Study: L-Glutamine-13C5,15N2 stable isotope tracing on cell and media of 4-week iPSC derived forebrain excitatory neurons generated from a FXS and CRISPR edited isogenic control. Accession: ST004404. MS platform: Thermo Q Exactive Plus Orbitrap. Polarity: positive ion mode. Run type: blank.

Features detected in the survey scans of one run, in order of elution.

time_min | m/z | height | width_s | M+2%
9.85 | 161.092 | 7.2e4 | 11 | -
9.85 | 162.112 | 7.1e4 | 10 | -
9.85 | 112.040 | 6.5e4 | 93 | -
9.88 | 81.045 | 5.2e5 | 16 | -
9.88 | 695.317 | 2.7e5 | 10 | -
9.88 | 440.149 | 2.5e5 | 14 | -
9.88 | 324.217 | 1.2e5 | 6 | -
9.88 | 213.094 | 1.0e5 | 19 | -
9.90 | 363.168 | 8.2e5 | 11 | -
9.90 | 70.066 | 4.8e5 | 23 | -
9.90 | 341.164 | 4.3e5 | 10 | -
9.90 | 114.103 | 3.4e5 | 11 | -
9.90 | 673.336 | 3.0e5 | 10 | -
9.90 | 319.161 | 2.8e5 | 13 | -
9.90 | 163.098 | 2.4e5 | 32 | -
9.90 | 173.129 | 2.4e5 | 34 | -
9.90 | 94.066 | 2.0e5 | 22 | -
9.90 | 275.171 | 2.0e5 | 13 | -
9.90 | 283.122 | 1.9e5 | 97 | -
9.90 | 337.374 | 1.7e5 | 11 | -
9.90 | 359.142 | 1.5e5 | 16 | -
9.90 | 123.069 | 1.5e5 | 23 | -
9.90 | 415.149 | 1.3e5 | 17 | -
9.90 | 70.064 | 1.3e5 | 16 | -
9.90 | 234.133 | 1.3e5 | 13 | -
9.90 | 156.113 | 1.2e5 | 11 | -
9.90 | 279.093 | 9.6e4 | 37 | -
9.90 | 167.154 | 8.3e4 | 111 | -
9.93 | 84.292 | 5.2e5 | 10 | -
9.93 | 139.098 | 4.8e5 | 19 | -
9.93 | 327.161 | 4.5e5 | 11 | -
9.93 | 266.109 | 4.5e5 | 23 | -
9.93 | 257.161 | 2.6e5 | 14 | -
9.93 | 386.206 | 2.2e5 | 16 | -
9.93 | 326.663 | 1.7e5 | 9 | -
9.93 | 158.093 | 1.3e5 | 17 | -
9.93 | 689.293 | 1.2e5 | 13 | -
9.93 | 79.042 | 1.1e5 | 39 | -
9.93 | 343.191 | 1.0e5 | 16 | -
9.93 | 453.207 | 1.0e5 | 9 | -
9.93 | 126.128 | 9.2e4 | 39 | -
9.93 | 84.543 | 5.9e4 | 10 | -
9.95 | 130.086 | 6.8e5 | 9 | -
9.95 | 172.097 | 3.9e5 | 17 | -
9.95 | 362.171 | 1.8e5 | 14 | -
9.95 | 225.123 | 1.1e5 | 11 | -
9.95 | 271.114 | 1.0e5 | 11 | -
9.95 | 396.226 | 6.5e4 | 7 | -
9.97 | 558.280 | 2.9e5 | 22 | -
9.97 | 212.128 | 2.6e5 | 11 | -
9.97 | 667.312 | 2.6e5 | 13 | -
9.97 | 549.263 | 2.1e5 | 20 | -
9.97 | 353.155 | 2.1e5 | 13 | -
9.97 | 354.133 | 1.3e5 | 20 | -
9.97 | 617.324 | 1.2e5 | 9 | -
9.97 | 77.291 | 1.0e5 | 13 | -
9.97 | 128.144 | 9.1e4 | 27 | -
9.97 | 182.102 | 8.8e4 | 10 | -
9.97 | 168.077 | 8.0e4 | 17 | -
9.97 | 214.099 | 7.3e4 | 14 | -
9.97 | 172.112 | 6.7e4 | 43 | -
9.97 | 84.064 | 5.3e4 | 13 | -
10.00 | 189.123 | 6.6e5 | 14 | -
10.00 | 639.307 | 5.1e5 | 11 | -
10.00 | 140.082 | 4.2e5 | 40 | -
10.00 | 292.139 | 3.5e5 | 11 | -
10.00 | 211.105 | 2.1e5 | 11 | -
10.00 | 295.150 | 1.7e5 | 14 | -
10.00 | 515.182 | 1.1e5 | 19 | -
10.00 | 129.055 | 9.3e4 | 12 | -
10.00 | 409.186 | 8.9e4 | 13 | -
10.02 | 347.121 | 7.6e5 | 13 | -
10.02 | 661.287 | 2.5e5 | 11 | -
10.02 | 256.118 | 2.4e5 | 13 | -
10.02 | 413.139 | 2.0e5 | 13 | -
10.02 | 111.044 | 1.7e5 | 23 | -
10.02 | 509.174 | 1.4e5 | 13 | -
10.02 | 274.129 | 1.1e5 | 9 | -
10.02 | 113.030 | 8.4e4 | 7 | -
10.02 | 137.065 | 7.9e4 | 42 | -
10.02 | 317.179 | 7.3e4 | 7 | -
10.02 | 87.056 | 6.8e4 | 52 | -
10.02 | 180.087 | 4.3e4 | 9 | -
10.04 | 353.129 | 6.5e5 | 19 | -
10.04 | 81.045 | 4.4e5 | 33 | -
10.04 | 530.274 | 1.9e5 | 13 | -
10.04 | 228.171 | 9.4e4 | 13 | -
10.04 | 80.678 | 5.0e4 | 7 | -
10.07 | 130.098 | 3.1e5 | 24 | -
10.07 | 369.103 | 1.0e5 | 13 | -
10.07 | 153.114 | 1.0e5 | 16 | -
10.07 | 149.082 | 9.1e4 | 49 | -
10.07 | 313.175 | 5.6e4 | 6 | -
10.07 | 135.092 | 5.4e4 | 10 | -
10.07 | 74.475 | 4.4e4 | 17 | -
10.07 | 150.103 | 4.4e4 | 26 | -
10.09 | 353.117 | 1.9e5 | 19 | -
10.09 | 123.092 | 1.7e5 | 43 | -
10.09 | 375.111 | 1.3e5 | 13 | -
10.09 | 192.102 | 9.7e4 | 32 | -
10.09 | 331.136 | 9.3e4 | 17 | -
10.09 | 195.113 | 8.2e4 | 29 | -
10.09 | 170.081 | 5.4e4 | 9 | -
10.12 | 542.236 | 9.0e4 | 19 | -
10.12 | 260.072 | 6.4e4 | 35 | -
10.14 | 200.128 | 6.6e4 | 142 | -
10.16 | 565.137 | 2.9e5 | 12 | -
10.16 | 587.119 | 1.4e5 | 12 | -
10.16 | 186.124 | 6.8e4 | 26 | -
10.16 | 403.084 | 5.3e4 | 9 | -
10.19 | 708.510 | 7.5e4 | 142 | -
10.19 | 340.111 | 7.4e4 | 30 | -
10.19 | 117.139 | 5.8e4 | 14 | -
10.19 | 280.162 | 4.7e4 | 10 | -
10.21 | 365.105 | 2.2e5 | 30 | -
10.21 | 395.177 | 1.5e5 | 14 | -
10.21 | 201.984 | 1.4e5 | 13 | -
10.21 | 113.091 | 1.3e5 | 30 | -
10.21 | 416.220 | 5.0e4 | 19 | -
10.24 | 295.094 | 3.3e5 | 13 | -
10.24 | 464.129 | 3.2e5 | 13 | -
10.24 | 487.205 | 1.7e5 | 10 | -
10.24 | 178.059 | 1.6e5 | 29 | -
10.24 | 313.104 | 1.0e5 | 10 | -
10.24 | 181.031 | 6.6e4 | 16 | -
10.24 | 163.033 | 5.7e4 | 16 | -
10.24 | 288.979 | 4.9e4 | 13 | -
10.24 | 128.090 | 4.5e4 | 14 | -
10.26 | 86.097 | 9.1e5 | 9 | -
10.26 | 84.081 | 7.2e5 | 17 | -
10.26 | 134.118 | 1.8e5 | 32 | -
10.26 | 624.300 | 1.3e5 | 25 | -
10.26 | 486.111 | 9.7e4 | 10 | -
10.26 | 161.092 | 9.2e4 | 117 | -
10.26 | 115.050 | 5.7e4 | 88 | -
10.26 | 168.946 | 5.4e4 | 14 | -
10.26 | 185.165 | 4.5e4 | 16 | -
10.29 | 120.972 | 1.3e5 | 23 | -
10.29 | 137.984 | 9.0e4 | 23 | -
10.29 | 203.007 | 7.9e4 | 35 | -
10.29 | 133.080 | 7.3e4 | 115 | -
10.29 | 237.164 | 5.6e4 | 12 | -
10.29 | 197.008 | 5.5e4 | 19 | -
10.29 | 184.133 | 4.3e4 | 7 | -
10.29 | 133.101 | 4.0e4 | 23 | -
10.29 | 184.108 | 3.3e4 | 22 | -
10.31 | 435.195 | 4.3e5 | 22 | -
10.31 | 122.007 | 1.6e5 | 30 | -
10.31 | 165.071 | 6.9e4 | 39 | -
10.31 | 313.176 | 5.5e4 | 46 | -
10.31 | 223.169 | 5.2e4 | 16 | -
10.31 | 186.961 | 4.9e4 | 26 | -
10.31 | 105.074 | 4.4e4 | 12 | -
10.31 | 136.950 | 4.2e4 | 17 | -
10.31 | 103.302 | 4.2e4 | 14 | -
10.31 | 122.060 | 3.9e4 | 13 | -
10.33 | 86.097 | 8.4e5 | 6 | -
10.33 | 128.954 | 8.2e5 | 28 | -
10.33 | 415.218 | 4.5e5 | 26 | -
10.33 | 164.930 | 1.3e5 | 19 | -
10.33 | 240.180 | 4.0e4 | 14 | -
10.33 | 218.984 | 3.6e4 | 16 | -
10.36 | 186.944 | 1.5e5 | 25 | -
10.36 | 209.165 | 3.8e4 | 10 | -
10.36 | 211.108 | 3.7e4 | 13 | -
10.38 | 144.927 | 2.4e5 | 25 | -
10.38 | 335.181 | 1.1e5 | 28 | -
10.38 | 234.918 | 5.9e4 | 17 | -
10.38 | 451.169 | 5.4e4 | 16 | -
10.38 | 201.973 | 5.2e4 | 9 | -
10.38 | 173.165 | 4.3e4 | 32 | -
10.38 | 203.956 | 4.2e4 | 10 | -
10.38 | 217.191 | 4.1e4 | 9 | -
10.41 | 142.948 | 1.4e5 | 28 | -
10.41 | 220.925 | 7.3e4 | 29 | -
10.41 | 223.955 | 5.7e4 | 19 | -
10.41 | 457.202 | 5.5e4 | 16 | -
10.41 | 160.116 | 4.5e4 | 57 | -
10.41 | 136.112 | 4.0e4 | 10 | -
10.41 | 142.142 | 3.8e4 | 15 | -
10.43 | 128.071 | 8.2e5 | 19 | -
10.43 | 75.064 | 5.4e4 | 13 | -
10.43 | 110.097 | 4.7e4 | 45 | -
10.43 | 168.123 | 4.1e4 | 10 | -
10.43 | 91.071 | 3.6e4 | 9 | -
10.45 | 202.922 | 6.7e4 | 17 | -
10.48 | 499.224 | 7.3e4 | 16 | -
10.48 | 280.162 | 4.6e4 | 9 | -
10.48 | 84.056 | 4.1e4 | 16 | -
10.50 | 187.108 | 7.5e4 | 67 | -
10.50 | 214.939 | 6.7e4 | 10 | -
10.50 | 326.280 | 6.4e4 | 120 | -
10.50 | 186.149 | 4.2e4 | 9 | -
10.50 | 211.019 | 4.0e4 | 7 | -
10.50 | 98.080 | 3.4e4 | 12 | -
10.50 | 113.112 | 3.1e4 | 10 | -
10.53 | 162.113 | 7.4e5 | 6 | -
10.53 | 105.111 | 7.0e5 | 6 | -
10.53 | 89.055 | 6.9e5 | 6 | -
10.53 | 155.154 | 6.2e5 | 6 | -
10.53 | 146.980 | 5.9e5 | 33 | -
10.53 | 168.069 | 4.4e5 | 6 | -
10.53 | 244.098 | 3.1e5 | 6 | -
10.53 | 120.066 | 2.9e5 | 6 | -
10.53 | 294.155 | 2.7e5 | 6 | -
10.53 | 177.090 | 2.6e5 | 7 | -
10.53 | 182.081 | 1.8e5 | 7 | -
10.53 | 156.991 | 1.8e5 | 6 | -
10.53 | 293.170 | 1.5e5 | 23 | -
10.53 | 143.118 | 1.4e5 | 9 | -
10.53 | 228.171 | 1.1e5 | 15 | -
10.53 | 146.165 | 9.5e4 | 29 | -
10.53 | 191.139 | 8.7e4 | 29 | -
10.53 | 185.184 | 7.8e4 | 20 | -
10.53 | 117.139 | 7.5e4 | 12 | -
10.53 | 81.070 | 6.2e4 | 89 | -
10.53 | 286.238 | 5.9e4 | 70 | -
10.53 | 398.232 | 5.9e4 | 23 | -
10.53 | 212.165 | 5.8e4 | 15 | -
10.53 | 185.165 | 5.8e4 | 99 | -
10.53 | 196.941 | 5.7e4 | 9 | -
10.53 | 398.265 | 5.6e4 | 22 | -
10.53 | 94.046 | 5.5e4 | 35 | -
10.53 | 158.986 | 5.1e4 | 10 | -
10.53 | 188.092 | 4.7e4 | 38 | -
10.53 | 157.989 | 4.5e4 | 25 | -
10.53 | 205.086 | 4.5e4 | 19 | -
10.53 | 108.056 | 4.4e4 | 10 | -
10.53 | 119.061 | 4.3e4 | 32 | -
10.55 | 217.007 | 2.3e5 | 13 | -
10.55 | 156.948 | 1.6e5 | 13 | -
10.55 | 232.985 | 6.8e4 | 9 | -
10.55 | 421.198 | 5.6e4 | 12 | -
10.55 | 185.128 | 5.1e4 | 23 | -
10.55 | 203.184 | 4.5e4 | 15 | -
10.58 | 134.967 | 1.5e5 | 12 | -
10.58 | 319.133 | 1.3e5 | 29 | -
10.58 | 195.025 | 1.2e5 | 12 | -
10.58 | 287.958 | 7.9e4 | 9 | -
10.58 | 201.123 | 6.2e4 | 23 | -
10.58 | 175.108 | 5.1e4 | 41 | -
10.60 | 70.066 | 3.7e5 | 55 | -
10.60 | 215.973 | 8.0e4 | 13 | -
10.60 | 317.171 | 7.7e4 | 25 | -
10.60 | 212.084 | 7.2e4 | 48 | -
10.60 | 172.922 | 6.1e4 | 7 | -
10.60 | 237.164 | 5.0e4 | 19 | -
10.60 | 226.180 | 4.1e4 | 71 | -
10.60 | 328.296 | 3.6e4 | 6 | -
10.62 | 162.097 | 1.0e5 | 48 | -
10.62 | 263.160 | 1.0e5 | 20 | -
10.62 | 198.087 | 5.4e4 | 52 | -
10.62 | 113.060 | 4.7e4 | 19 | -
10.62 | 112.040 | 4.6e4 | 86 | -
10.65 | 270.148 | 5.9e4 | 10 | -
10.65 | 300.119 | 5.4e4 | 20 | -
10.67 | 223.945 | 7.2e4 | 6 | -
10.67 | 272.185 | 3.4e4 | 9 | -
10.70 | 428.275 | 2.1e5 | 144 | -
10.70 | 388.181 | 1.4e5 | 16 | -
10.70 | 298.129 | 1.2e5 | 15 | -
10.70 | 269.169 | 6.7e4 | 33 | -
10.70 | 215.094 | 5.8e4 | 13 | -
10.70 | 401.869 | 5.7e4 | 13 | -
10.70 | 208.170 | 5.6e4 | 49 | -
10.70 | 222.105 | 4.9e4 | 19 | -
10.70 | 195.088 | 4.0e4 | 7 | -
10.72 | 282.118 | 9.5e4 | 17 | -
10.72 | 213.094 | 8.6e4 | 23 | -
10.72 | 158.913 | 7.5e4 | 16 | -
10.72 | 317.144 | 7.4e4 | 17 | -
10.72 | 153.066 | 6.1e4 | 103 | -
10.72 | 105.069 | 4.4e4 | 12 | -
10.72 | 122.060 | 3.9e4 | 20 | -
10.75 | 166.014 | 2.0e5 | 15 | -
10.75 | 285.964 | 1.8e5 | 13 | -
10.75 | 276.964 | 6.7e4 | 10 | -
10.75 | 396.913 | 5.4e4 | 6 | -
10.75 | 218.975 | 5.4e4 | 16 | -
10.75 | 223.169 | 4.4e4 | 33 | -
10.75 | 398.232 | 4.1e4 | 22 | -
10.75 | 212.128 | 4.0e4 | 15 | -
10.75 | 280.162 | 3.8e4 | 20 | -
10.77 | 189.090 | 1.6e5 | 10 | -
10.77 | 212.085 | 1.1e5 | 23 | -
10.77 | 405.913 | 1.1e5 | 12 | -
10.77 | 257.153 | 9.2e4 | 15 | -
10.77 | 429.115 | 8.0e4 | 19 | -
10.77 | 290.123 | 7.2e4 | 20 | -
10.77 | 258.110 | 6.1e4 | 12 | -
10.77 | 292.942 | 5.2e4 | 6 | -
10.77 | 187.144 | 5.2e4 | 32 | -
10.77 | 204.087 | 3.8e4 | 12 | -
10.77 | 424.945 | 3.7e4 | 9 | -
10.77 | 254.175 | 3.7e4 | 10 | -
10.79 | 183.965 | 2.1e5 | 16 | -
10.79 | 335.145 | 1.6e5 | 32 | -
10.79 | 212.106 | 1.1e5 | 19 | -
10.79 | 138.055 | 9.3e4 | 194 | -
10.79 | 309.039 | 9.2e4 | 12 | -
10.79 | 428.989 | 7.1e4 | 10 | -
10.79 | 220.916 | 6.2e4 | 13 | -
10.79 | 211.108 | 5.5e4 | 29 | -
10.82 | 142.939 | 3.8e5 | 19 | -
10.82 | 140.038 | 1.7e5 | 16 | -
10.82 | 212.104 | 1.0e5 | 25 | -
10.82 | 527.083 | 9.2e4 | 13 | -
10.82 | 382.837 | 7.8e4 | 12 | -
10.82 | 322.946 | 7.0e4 | 13 | -
10.82 | 433.203 | 7.0e4 | 13 | -
10.82 | 281.920 | 5.5e4 | 12 | -
10.82 | 358.233 | 5.2e4 | 28 | -
10.82 | 163.087 | 4.0e4 | 22 | -
10.82 | 200.237 | 3.8e4 | 12 | -
10.84 | 214.091 | 7.3e5 | 25 | -
10.84 | 194.085 | 3.4e5 | 29 | -
10.84 | 262.888 | 3.0e5 | 16 | -
10.84 | 164.128 | 2.3e5 | 23 | -
10.84 | 268.177 | 1.9e5 | 23 | -
10.84 | 353.155 | 1.4e5 | 33 | -
10.84 | 278.862 | 9.4e4 | 12 | -
10.84 | 262.128 | 5.1e4 | 15 | -
10.84 | 145.986 | 3.8e4 | 12 | -
10.87 | 96.081 | 9.2e5 | 15 | -
10.87 | 284.197 | 3.4e5 | 31 | -
10.87 | 244.024 | 1.7e5 | 17 | -
10.87 | 202.997 | 1.5e5 | 19 | -
10.87 | 212.087 | 1.2e5 | 15 | -
10.87 | 260.001 | 7.8e4 | 17 | -
10.87 | 240.956 | 4.7e4 | 12 | -
10.87 | 177.102 | 4.5e4 | 36 | -
10.87 | 227.139 | 3.7e4 | 13 | -
10.87 | 398.265 | 3.4e4 | 7 | -
10.89 | 280.169 | 1.9e5 | 15 | -
10.89 | 224.979 | 1.4e5 | 23 | -
10.89 | 451.096 | 1.0e5 | 10 | -
10.89 | 223.945 | 9.0e4 | 13 | -
10.89 | 270.148 | 9.0e4 | 10 | -
10.89 | 204.913 | 7.3e4 | 13 | -
10.89 | 180.894 | 7.0e4 | 10 | -
10.89 | 185.128 | 6.5e4 | 25 | -
10.89 | 284.869 | 6.3e4 | 16 | -
10.89 | 191.179 | 4.9e4 | 46 | -
10.89 | 200.165 | 4.7e4 | 16 | -
10.89 | 209.165 | 4.4e4 | 12 | -
10.89 | 93.045 | 4.3e4 | 12 | -
10.89 | 186.149 | 3.9e4 | 15 | -
10.89 | 194.154 | 3.7e4 | 6 | -
10.89 | 180.138 | 3.5e4 | 9 | -
10.91 | 164.921 | 2.7e5 | 13 | -
10.91 | 281.164 | 6.6e4 | 19 | -
10.91 | 291.640 | 4.5e4 | 10 | -
10.91 | 292.158 | 4.4e4 | 13 | -
10.91 | 96.064 | 4.3e4 | 15 | -
10.91 | 170.129 | 3.9e4 | 17 | -
10.94 | 273.144 | 1.9e5 | 23 | -
10.94 | 184.133 | 5.4e4 | 39 | -
10.94 | 203.184 | 4.7e4 | 26 | -
10.94 | 164.107 | 4.5e4 | 22 | -
10.96 | 520.253 | 1.1e5 | 12 | -
10.96 | 232.118 | 8.6e4 | 107 | -
10.96 | 183.113 | 6.7e4 | 145 | -
10.96 | 263.085 | 5.9e4 | 20 | -
10.96 | 161.129 | 5.9e4 | 17 | -
10.96 | 150.074 | 4.9e4 | 33 | -
10.96 | 340.111 | 3.5e4 | 9 | -
10.96 | 85.085 | 3.3e4 | 22 | -
10.99 | 347.121 | 1.6e5 | 16 | -
10.99 | 225.123 | 7.3e4 | 52 | -
10.99 | 84.064 | 5.2e4 | 42 | -
10.99 | 123.075 | 3.8e4 | 12 | -
10.99 | 147.085 | 3.6e4 | 13 | -
11.01 | 175.144 | 7.1e4 | 93 | -
11.01 | 180.087 | 6.4e4 | 19 | -
11.01 | 429.150 | 5.5e4 | 12 | -
11.01 | 127.058 | 5.2e4 | 10 | -
11.01 | 284.961 | 5.0e4 | 10 | -
11.01 | 178.036 | 4.7e4 | 30 | -
11.01 | 254.175 | 4.1e4 | 13 | -
11.01 | 328.296 | 4.0e4 | 22 | -
11.01 | 105.034 | 4.0e4 | 15 | -
11.01 | 132.056 | 3.7e4 | 10 | -
11.04 | 84.081 | 4.6e5 | 44 | -
11.04 | 353.129 | 2.1e5 | 30 | -
11.04 | 89.060 | 5.5e4 | 41 | -
11.04 | 205.086 | 5.0e4 | 9 | -
11.04 | 183.149 | 4.6e4 | 39 | -
11.04 | 166.123 | 4.3e4 | 26 | -
11.06 | 234.185 | 7.2e4 | 148 | -
11.06 | 235.080 | 5.5e4 | 25 | -
11.06 | 272.186 | 4.7e4 | 12 | -
11.06 | 186.149 | 4.4e4 | 54 | -
11.06 | 235.181 | 4.4e4 | 12 | -
11.06 | 285.080 | 4.0e4 | 19 | -
11.06 | 201.123 | 3.4e4 | 12 | -
11.08 | 250.051 | 3.5e5 | 49 | -
11.08 | 260.072 | 8.7e4 | 29 | -
11.08 | 105.074 | 4.4e4 | 19 | -
11.08 | 393.109 | 4.4e4 | 12 | -
11.08 | 120.102 | 4.2e4 | 19 | -
